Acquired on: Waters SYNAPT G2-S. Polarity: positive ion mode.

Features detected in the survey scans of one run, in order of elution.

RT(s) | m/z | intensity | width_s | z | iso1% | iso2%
699 | 109.102 | 5.1e2 | 6 | - | - | -
699 | 1024.360 | 3.3e2 | 6 | - | - | -
699 | 672.526 | 2.2e2 | 8 | - | - | -
701 | 304.300 | 5.5e2 | 11 | - | - | -
701 | 495.253 | 5.0e2 | 6 | - | - | -
701 | 515.371 | 3.7e2 | 6 | - | - | -
701 | 350.252 | 2.8e2 | 6 | - | - | -
701 | 430.039 | 2.7e2 | 8 | - | - | -
701 | 509.005 | 4.4e2 | 4 | - | - | -
702 | 511.356 | 2.6e2 | 2 | - | - | -
702 | 460.183 | 4.3e2 | 8 | - | - | -
702 | 411.023 | 4.2e2 | 8 | - | - | -
702 | 612.350 | 4.0e2 | 11 | - | - | -
702 | 1086.296 | 3.5e2 | 8 | - | - | -
702 | 187.145 | 3.4e2 | 17 | - | - | -
702 | 1050.834 | 3.2e2 | 5 | - | - | -
702 | 194.118 | 3.0e2 | 18 | - | - | -
702 | 417.335 | 2.4e2 | 3 | - | - | -
703 | 111.091 | 5.6e2 | 2 | - | - | -
703 | 495.246 | 3.1e2 | 3 | - | - | -
703 | 927.532 | 5.8e2 | 12 | 1 | 56 | -
703 | 380.335 | 3.8e2 | 6 | - | - | -
703 | 560.376 | 2.9e2 | 3 | - | - | -
703 | 522.667 | 2.9e2 | 3 | - | - | -
703 | 628.500 | 2.5e2 | 12 | - | - | -
704 | 655.572 | 5.3e2 | 3 | - | - | -
704 | 611.339 | 3.6e2 | 4 | - | - | -
704 | 516.181 | 3.4e2 | 5 | - | - | -
704 | 532.668 | 2.6e2 | 11 | - | - | -
704 | 595.312 | 5.4e2 | 2 | - | - | -
704 | 912.569 | 5.3e2 | 3 | - | - | -
704 | 1061.320 | 4.6e2 | 3 | - | - | -
704 | 617.298 | 4.4e2 | 3 | - | - | -
704 | 515.375 | 3.8e2 | 13 | - | - | -
704 | 567.315 | 3.7e2 | 2 | - | - | -
704 | 1083.310 | 3.0e2 | 4 | - | - | -
704 | 344.300 | 4.3e2 | 4 | - | - | -
705 | 1065.315 | 5.2e2 | 3 | - | - | -
705 | 465.250 | 4.9e2 | 8 | - | - | -
705 | 1024.385 | 4.5e2 | 7 | - | - | -
705 | 89.060 | 4.2e2 | 2 | - | - | -
705 | 359.244 | 3.0e2 | 4 | - | - | -
705 | 97.102 | 2.9e2 | 22 | - | - | -
705 | 359.104 | 2.4e2 | 5 | - | - | -
705 | 297.295 | 4.9e2 | 3 | - | - | -
705 | 254.254 | 4.9e2 | 16 | - | - | -
705 | 421.332 | 4.6e2 | 4 | - | - | -
705 | 195.123 | 3.7e2 | 6 | - | - | -
705 | 429.323 | 3.4e2 | 2 | - | - | -
705 | 341.307 | 3.4e2 | 4 | - | - | -
705 | 401.319 | 2.9e2 | 16 | - | - | -
705 | 1073.307 | 2.7e2 | 5 | - | - | -
705 | 505.200 | 2.6e2 | 2 | - | - | -
705 | 371.165 | 2.3e2 | 1 | - | - | -
705 | 592.059 | 5.3e2 | 12 | - | - | -
705 | 634.338 | 4.2e2 | 5 | - | - | -
705 | 503.678 | 3.5e2 | 9 | - | - | -
705 | 540.277 | 2.9e2 | 13 | - | - | -
705 | 330.059 | 2.5e2 | 2 | - | - | -
705 | 579.532 | 2.4e2 | 9 | - | - | -
705 | 1064.835 | 2.3e2 | 3 | - | - | -
705 | 280.263 | 2.2e2 | 7 | - | - | -
705 | 330.251 | 2.2e2 | 2 | - | - | -
705 | 471.324 | 5.4e2 | 7 | - | - | -
705 | 1086.313 | 5.0e2 | 17 | - | - | -
705 | 320.293 | 3.7e2 | 18 | - | - | -
705 | 1018.349 | 3.5e2 | 3 | - | - | -
705 | 345.275 | 2.8e2 | 14 | - | - | -
705 | 1075.322 | 2.7e2 | 2 | - | - | -
705 | 913.570 | 2.4e2 | 10 | - | - | -
705 | 283.262 | 5.5e2 | 4 | - | - | -
705 | 501.680 | 5.2e2 | 10 | - | - | -
705 | 1102.279 | 4.1e2 | 9 | - | - | -
705 | 413.304 | 4.0e2 | 2 | - | - | -
705 | 790.547 | 3.7e2 | 2 | - | - | -
705 | 386.066 | 3.4e2 | 9 | - | - | -
705 | 771.121 | 2.8e2 | 6 | - | - | -
706 | 371.322 | 5.7e2 | 2 | - | - | -
706 | 430.041 | 3.1e2 | 6 | - | - | -
706 | 472.325 | 2.9e2 | 10 | - | - | -
706 | 587.363 | 2.5e2 | 4 | - | - | -
706 | 568.323 | 2.4e2 | 2 | - | - | -
706 | 522.677 | 4.0e2 | 13 | - | - | -
706 | 230.088 | 3.8e2 | 2 | - | - | -
707 | 457.292 | 4.2e2 | 10 | - | - | -
707 | 540.650 | 3.6e2 | 3 | - | - | -
707 | 123.117 | 2.6e2 | 9 | - | - | -
707 | 583.305 | 5.6e2 | 7 | - | - | -
707 | 559.373 | 5.3e2 | 4 | - | - | -
707 | 1039.841 | 4.5e2 | 3 | - | - | -
707 | 509.009 | 3.9e2 | 5 | - | - | -
707 | 1051.329 | 3.9e2 | 4 | - | - | -
707 | 103.076 | 3.6e2 | 15 | - | - | -
707 | 133.086 | 3.2e2 | 21 | - | - | -
707 | 653.550 | 3.1e2 | 8 | - | - | -
707 | 95.086 | 2.9e2 | 10 | - | - | -
707 | 1076.312 | 2.5e2 | 2 | - | - | -
707 | 124.024 | 2.5e2 | 2 | - | - | -
707 | 399.273 | 2.5e2 | 4 | - | - | -
707 | 656.570 | 5.4e2 | 13 | - | - | -
707 | 515.675 | 5.2e2 | 3 | - | - | -
707 | 403.316 | 3.0e2 | 4 | - | - | -
707 | 1020.305 | 2.8e2 | 14 | - | - | -
707 | 1087.320 | 2.5e2 | 10 | - | - | -
707 | 263.238 | 2.4e2 | 5 | - | - | -
707 | 504.207 | 2.3e2 | 10 | - | - | -
708 | 531.259 | 5.8e2 | 5 | - | - | -
708 | 465.388 | 4.6e2 | 8 | - | - | -
708 | 140.002 | 3.5e2 | 5 | - | - | -
708 | 1080.304 | 5.1e2 | 9 | - | - | -
708 | 1006.348 | 3.4e2 | 9 | - | - | -
708 | 909.547 | 2.6e2 | 6 | - | - | -
708 | 342.271 | 2.5e2 | 8 | - | - | -
708 | 573.273 | 2.5e2 | 8 | - | - | -
709 | 1039.324 | 2.7e2 | 7 | - | - | -
711 | 770.115 | 4.4e2 | 7 | - | - | -
711 | 509.412 | 3.3e2 | 7 | - | - | -
711 | 430.317 | 5.1e2 | 5 | - | - | -
711 | 133.064 | 4.0e2 | 10 | - | - | -
711 | 1024.611 | 3.8e2 | 11 | - | - | -
711 | 83.086 | 3.2e2 | 15 | - | - | -
711 | 569.335 | 3.0e2 | 6 | - | - | -
711 | 515.361 | 2.9e2 | 6 | - | - | -
711 | 461.322 | 3.7e2 | 39 | - | - | -
711 | 594.341 | 3.1e2 | 8 | - | - | -
711 | 269.267 | 3.0e2 | 8 | - | - | -
711 | 481.277 | 2.5e2 | 7 | - | - | -
713 | 283.264 | 5.0e2 | 4 | - | - | -
713 | 627.332 | 3.4e2 | 4 | - | - | -
714 | 927.541 | 3.8e2 | 7 | - | - | -
714 | 576.286 | 2.3e2 | 7 | - | - | -
714 | 489.320 | 5.0e2 | 7 | - | - | -
714 | 911.548 | 4.9e2 | 4 | - | - | -
714 | 452.394 | 4.7e2 | 10 | - | - | -
714 | 471.318 | 4.2e2 | 4 | - | - | -
714 | 551.289 | 2.9e2 | 8 | - | - | -
714 | 98.985 | 2.9e2 | 28 | - | - | -
714 | 150.112 | 2.6e2 | 8 | - | - | -
714 | 525.307 | 2.6e2 | 4 | - | - | -
714 | 177.114 | 2.3e2 | 4 | - | - | -
714 | 980.594 | 5.6e2 | 8 | 1 | 67 | -
714 | 304.300 | 5.2e2 | 12 | - | - | -
714 | 591.531 | 3.8e2 | 3 | - | - | -
714 | 938.581 | 2.8e2 | 6 | - | - | -
715 | 105.034 | 5.6e2 | 2 | - | - | -
715 | 281.246 | 3.9e2 | 9 | - | - | -
715 | 1034.384 | 3.6e2 | 11 | - | - | -
715 | 627.327 | 3.4e2 | 8 | - | - | -
715 | 613.351 | 3.2e2 | 8 | - | - | -
715 | 551.296 | 2.9e2 | 8 | - | - | -
715 | 596.322 | 2.3e2 | 9 | - | - | -
715 | 912.563 | 5.3e2 | 7 | - | - | -
715 | 459.306 | 5.2e2 | 11 | - | - | -
715 | 533.344 | 5.0e2 | 3 | - | - | -
715 | 327.078 | 4.8e2 | 3 | - | - | -
715 | 849.528 | 4.4e2 | 4 | - | - | -
715 | 325.216 | 4.1e2 | 2 | - | - | -
715 | 553.441 | 3.5e2 | 5 | - | - | -
715 | 383.325 | 2.7e2 | 2 | - | - | -
715 | 341.303 | 2.6e2 | 9 | - | - | -
715 | 495.245 | 2.6e2 | 5 | - | - | -
715 | 928.538 | 2.2e2 | 6 | - | - | -
715 | 606.557 | 4.8e2 | 1 | - | - | -
715 | 655.382 | 4.8e2 | 3 | - | - | -
715 | 459.311 | 4.3e2 | 5 | - | - | -
715 | 495.390 | 4.0e2 | 11 | - | - | -
715 | 788.543 | 4.0e2 | 1 | - | - | -
715 | 465.392 | 3.6e2 | 10 | - | - | -
715 | 516.184 | 3.0e2 | 6 | - | - | -
715 | 195.120 | 2.8e2 | 1 | - | - | -
715 | 399.179 | 2.6e2 | 10 | - | - | -
715 | 840.582 | 2.5e2 | 1 | - | - | -
715 | 139.123 | 2.5e2 | 4 | - | - | -
715 | 885.315 | 2.4e2 | 3 | - | - | -
715 | 399.325 | 2.3e2 | 3 | - | - | -
715 | 612.354 | 5.7e2 | 9 | - | - | -
715 | 59.061 | 4.9e2 | 2 | - | - | -
715 | 1059.322 | 4.8e2 | 10 | - | - | -
715 | 591.256 | 4.5e2 | 5 | - | - | -
715 | 530.166 | 4.3e2 | 2 | - | - | -
715 | 297.240 | 3.5e2 | 17 | - | - | -
715 | 399.273 | 2.4e2 | 3 | - | - | -
715 | 417.333 | 2.3e2 | 3 | - | - | -
715 | 149.024 | 2.3e2 | 1 | - | - | -
715 | 539.279 | 4.3e2 | 2 | - | - | -
715 | 457.322 | 4.2e2 | 11 | - | - | -
715 | 791.560 | 3.6e2 | 2 | - | - | -
715 | 1024.628 | 3.2e2 | 3 | - | - | -
715 | 815.558 | 3.2e2 | 6 | - | - | -
716 | 496.422 | 4.8e2 | 2 | - | - | -
716 | 400.341 | 4.5e2 | 3 | - | - | -
716 | 413.289 | 4.1e2 | 5 | - | - | -
716 | 814.556 | 3.7e2 | 6 | - | - | -
716 | 343.228 | 2.9e2 | 10 | - | - | -
716 | 259.256 | 2.6e2 | 6 | - | - | -
716 | 804.478 | 5.6e2 | 4 | - | - | -
716 | 1081.302 | 4.2e2 | 1 | - | - | -
716 | 509.007 | 4.0e2 | 4 | - | - | -
716 | 371.328 | 4.0e2 | 2 | - | - | -
716 | 350.255 | 3.6e2 | 11 | - | - | -
716 | 1044.328 | 2.6e2 | 3 | - | - | -
716 | 170.128 | 2.6e2 | 14 | - | - | -
716 | 503.679 | 4.1e2 | 4 | - | - | -
716 | 475.281 | 3.9e2 | 6 | - | - | -
716 | 313.272 | 3.0e2 | 4 | - | - | -
716 | 393.310 | 2.8e2 | 6 | - | - | -
717 | 421.342 | 3.8e2 | 3 | - | - | -
717 | 399.279 | 2.7e2 | 3 | - | - | -
717 | 657.572 | 3.5e2 | 10 | - | - | -
717 | 373.309 | 3.1e2 | 7 | - | - | -
717 | 183.113 | 2.9e2 | 5 | - | - | -
717 | 282.279 | 2.8e2 | 4 | - | - | -
717 | 641.541 | 3.4e2 | 4 | - | - | -
717 | 663.333 | 3.0e2 | 9 | - | - | -
717 | 200.202 | 2.9e2 | 4 | - | - | -
717 | 89.060 | 2.8e2 | 12 | - | - | -
717 | 465.387 | 2.4e2 | 7 | - | - | -
717 | 938.570 | 2.4e2 | 6 | - | - | -
718 | 187.144 | 4.1e2 | 4 | - | - | -
718 | 417.339 | 3.4e2 | 2 | - | - | -
718 | 632.562 | 2.6e2 | 7 | - | - | -
718 | 593.346 | 2.5e2 | 3 | - | - | -
718 | 518.196 | 4.6e2 | 2 | - | - | -
718 | 540.445 | 4.1e2 | 10 | - | - | -
718 | 522.677 | 4.0e2 | 3 | - | - | -
718 | 425.368 | 3.6e2 | 5 | - | - | -
718 | 133.086 | 3.6e2 | 10 | - | - | -
718 | 285.334 | 3.1e2 | 7 | - | - | -
718 | 530.664 | 3.0e2 | 4 | - | - | -
718 | 345.244 | 2.9e2 | 4 | - | - | -
718 | 584.472 | 2.8e2 | 8 | - | - | -
718 | 605.419 | 2.8e2 | 3 | - | - | -
719 | 644.493 | 5.3e2 | 11 | - | - | -
719 | 577.306 | 4.7e2 | 4 | - | - | -
719 | 354.285 | 3.2e2 | 7 | - | - | -
719 | 321.242 | 3.1e2 | 5 | - | - | -
719 | 1034.402 | 2.6e2 | 3 | - | - | -
719 | 850.510 | 2.4e2 | 2 | - | - | -
719 | 1080.297 | 5.0e2 | 1 | - | - | -
719 | 561.394 | 4.6e2 | 2 | - | - | -
719 | 480.282 | 3.5e2 | 3 | - | - | -
719 | 379.307 | 3.3e2 | 4 | - | - | -
719 | 850.522 | 2.9e2 | 7 | - | - | -
719 | 489.314 | 4.5e2 | 6 | - | - | -
719 | 1006.345 | 3.4e2 | 4 | - | - | -
719 | 319.225 | 3.4e2 | 11 | - | - | -
719 | 281.249 | 3.2e2 | 2 | - | - | -
719 | 403.315 | 2.6e2 | 4 | - | - | -
719 | 343.231 | 2.4e2 | 8 | - | - | -
719 | 301.284 | 5.3e2 | 7 | - | - | -
719 | 401.265 | 5.0e2 | 1 | - | - | -
719 | 371.326 | 4.9e2 | 12 | - | - | -
719 | 408.339 | 4.9e2 | 6 | - | - | -
719 | 518.374 | 4.7e2 | 3 | - | - | -
719 | 569.303 | 4.5e2 | 7 | - | - | -
719 | 885.543 | 4.3e2 | 7 | - | - | -
719 | 577.369 | 3.9e2 | 2 | - | - | -
719 | 480.274 | 3.5e2 | 8 | - | - | -
719 | 195.123 | 2.9e2 | 7 | - | - | -
719 | 532.386 | 2.8e2 | 3 | - | - | -
719 | 511.357 | 2.8e2 | 13 | - | - | -
719 | 399.321 | 2.4e2 | 3 | - | - | -
720 | 457.296 | 4.4e2 | 2 | - | - | -
720 | 421.337 | 3.9e2 | 7 | - | - | -
720 | 761.474 | 3.5e2 | 4 | - | - | -
720 | 980.580 | 3.5e2 | 5 | - | - | -
720 | 539.280 | 3.4e2 | 3 | - | - | -
720 | 559.374 | 3.4e2 | 8 | - | - | -
720 | 339.157 | 3.0e2 | 3 | - | - | -
720 | 1024.624 | 2.6e2 | 3 | - | - | -
720 | 771.606 | 2.3e2 | 3 | - | - | -
720 | 422.230 | 2.3e2 | 3 | - | - | -
720 | 467.367 | 2.3e2 | 3 | - | - | -
720 | 642.555 | 2.2e2 | 10 | - | - | -
721 | 591.540 | 3.1e2 | 6 | - | - | -
721 | 1058.300 | 2.6e2 | 5 | - | - | -
721 | 628.545 | 4.1e2 | 3 | - | - | -
721 | 594.340 | 3.6e2 | 4 | - | - | -
721 | 616.325 | 3.0e2 | 7 | - | - | -
722 | 365.278 | 5.8e2 | 5 | - | - | -
722 | 601.469 | 4.9e2 | 9 | - | - | -
722 | 509.414 | 4.5e2 | 2 | - | - | -
722 | 716.441 | 4.0e2 | 3 | - | - | -
722 | 320.290 | 2.8e2 | 3 | - | - | -
722 | 1081.303 | 2.6e2 | 6 | - | - | -
722 | 912.559 | 5.0e2 | 9 | 1 | 46 | -
722 | 457.301 | 4.9e2 | 1 | - | - | -
722 | 1036.380 | 4.8e2 | 3 | - | - | -
722 | 151.039 | 3.4e2 | 3 | - | - | -
722 | 425.373 | 3.3e2 | 8 | - | - | -
722 | 371.164 | 2.8e2 | 3 | - | - | -
722 | 501.683 | 2.8e2 | 6 | - | - | -
722 | 460.182 | 2.6e2 | 7 | - | - | -
722 | 593.330 | 2.4e2 | 3 | - | - | -
722 | 397.306 | 2.3e2 | 6 | - | - | -
722 | 443.204 | 5.3e2 | 8 | - | - | -
722 | 840.571 | 4.4e2 | 11 | - | - | -
722 | 254.254 | 2.7e2 | 2 | - | - | -
722 | 504.207 | 2.4e2 | 1 | - | - | -
722 | 599.286 | 2.2e2 | 6 | - | - | -
722 | 561.398 | 4.8e2 | 11 | - | - | -
722 | 631.549 | 4.5e2 | 3 | - | - | -
722 | 427.306 | 4.4e2 | 6 | - | - | -
722 | 91.054 | 3.7e2 | 2 | - | - | -
722 | 575.287 | 3.5e2 | 4 | - | - | -
722 | 1059.324 | 3.2e2 | 10 | - | - | -
722 | 351.099 | 3.1e2 | 5 | - | - | -
722 | 109.102 | 2.9e2 | 12 | - | - | -
722 | 444.332 | 2.8e2 | 6 | - | - | -
722 | 645.496 | 2.7e2 | 10 | - | - | -
722 | 1044.366 | 2.6e2 | 5 | - | - | -
722 | 1108.287 | 2.5e2 | 3 | - | - | -
723 | 600.462 | 4.5e2 | 4 | - | - | -
723 | 568.332 | 4.4e2 | 8 | - | - | -
723 | 503.208 | 4.3e2 | 4 | - | - | -
723 | 578.518 | 3.5e2 | 5 | - | - | -
723 | 628.381 | 2.8e2 | 5 | - | - | -
723 | 937.586 | 2.5e2 | 6 | - | - | -
723 | 601.479 | 2.5e2 | 5 | - | - | -
723 | 523.353 | 3.7e2 | 6 | - | - | -
723 | 413.288 | 3.2e2 | 5 | - | - | -
723 | 515.349 | 2.7e2 | 2 | - | - | -
724 | 333.333 | 3.7e2 | 4 | - | - | -
724 | 474.346 | 2.7e2 | 13 | - | - | -
724 | 791.555 | 4.5e2 | 5 | - | - | -
724 | 523.359 | 4.4e2 | 10 | - | - | -
724 | 933.538 | 2.9e2 | 5 | - | - | -
724 | 717.438 | 2.4e2 | 3 | - | - | -
724 | 447.355 | 2.4e2 | 4 | - | - | -
725 | 383.279 | 4.1e2 | 6 | - | - | -
725 | 379.301 | 3.6e2 | 6 | - | - | -
725 | 512.690 | 3.5e2 | 4 | - | - | -
725 | 488.359 | 3.0e2 | 11 | - | - | -
725 | 514.375 | 5.7e2 | 7 | - | - | -
725 | 433.331 | 4.0e2 | 11 | - | - | -
725 | 412.310 | 3.8e2 | 8 | - | - | -
725 | 611.361 | 3.4e2 | 7 | - | - | -
725 | 457.306 | 3.4e2 | 6 | - | - | -
725 | 561.392 | 2.8e2 | 5 | - | - | -
725 | 465.389 | 2.3e2 | 9 | - | - | -
725 | 732.543 | 2.2e2 | 8 | - | - | -
727 | 415.320 | 5.8e2 | 9 | - | - | -
727 | 473.323 | 5.3e2 | 11 | - | - | -
727 | 457.295 | 5.1e2 | 10 | - | - | -
727 | 329.248 | 4.4e2 | 5 | - | - | -
727 | 496.422 | 4.0e2 | 10 | - | - | -
727 | 761.462 | 3.9e2 | 5 | - | - | -
727 | 341.090 | 3.8e2 | 6 | - | - | -
727 | 606.559 | 3.5e2 | 12 | - | - | -
727 | 459.307 | 3.2e2 | 6 | - | - | -
727 | 139.123 | 2.6e2 | 7 | - | - | -
727 | 489.296 | 2.4e2 | 9 | - | - | -
727 | 927.541 | 2.2e2 | 6 | - | - | -
727 | 840.580 | 5.4e2 | 3 | - | - | -
727 | 383.327 | 3.6e2 | 6 | - | - | -
727 | 425.322 | 3.0e2 | 8 | - | - | -
727 | 194.118 | 2.3e2 | 4 | - | - | -
727 | 532.381 | 2.2e2 | 5 | - | - | -
728 | 849.510 | 3.1e2 | 5 | 1 | 74 | -
728 | 651.529 | 2.9e2 | 6 | - | - | -
728 | 195.121 | 2.5e2 | 4 | - | - | -
728 | 575.508 | 2.3e2 | 6 | - | - | -
728 | 421.333 | 3.3e2 | 7 | - | - | -
728 | 375.558 | 2.8e2 | 10 | - | - | -
728 | 443.210 | 2.3e2 | 5 | - | - | -
729 | 912.565 | 5.2e2 | 5 | - | - | -
729 | 1056.366 | 4.1e2 | 7 | - | - | -
729 | 297.243 | 2.3e2 | 7 | - | - | -
729 | 272.258 | 5.4e2 | 8 | - | - | -
729 | 1036.387 | 5.0e2 | 14 | 1 | 46 | -
729 | 401.317 | 3.1e2 | 2 | - | - | -
729 | 628.603 | 3.1e2 | 13 | - | - | -
729 | 140.002 | 3.0e2 | 11 | - | - | -
729 | 1006.350 | 2.6e2 | 10 | - | - | -
729 | 457.320 | 2.4e2 | 3 | - | - | -
729 | 577.522 | 5.6e2 | 10 | - | - | -
729 | 163.075 | 5.4e2 | 13 | - | - | -
729 | 1065.326 | 4.3e2 | 2 | - | - | -
729 | 171.148 | 4.0e2 | 5 | - | - | -
729 | 350.253 | 3.8e2 | 3 | - | - | -
729 | 469.390 | 3.4e2 | 8 | - | - | -
729 | 641.558 | 3.4e2 | 9 | - | - | -
730 | 301.286 | 5.0e2 | 2 | - | - | -
730 | 241.235 | 3.6e2 | 7 | - | - | -
730 | 981.593 | 2.8e2 | 4 | - | - | -
730 | 527.390 | 2.7e2 | 6 | - | - | -
730 | 536.666 | 2.4e2 | 3 | - | - | -
731 | 425.371 | 3.9e2 | 3 | - | - | -
731 | 533.350 | 2.8e2 | 5 | - | - | -
731 | 475.292 | 2.8e2 | 2 | - | - | -
731 | 441.296 | 2.5e2 | 2 | - | - | -
731 | 887.552 | 4.6e2 | 3 | - | - | -
731 | 413.299 | 3.2e2 | 3 | - | - | -
731 | 764.642 | 3.1e2 | 3 | - | - | -
731 | 732.550 | 2.9e2 | 4 | - | - | -
731 | 183.193 | 2.3e2 | 5 | - | - | -
731 | 578.523 | 4.1e2 | 5 | - | - | -
731 | 379.305 | 3.3e2 | 3 | - | - | -
731 | 195.123 | 2.8e2 | 2 | - | - | -
731 | 517.379 | 4.4e2 | 1 | - | - | -
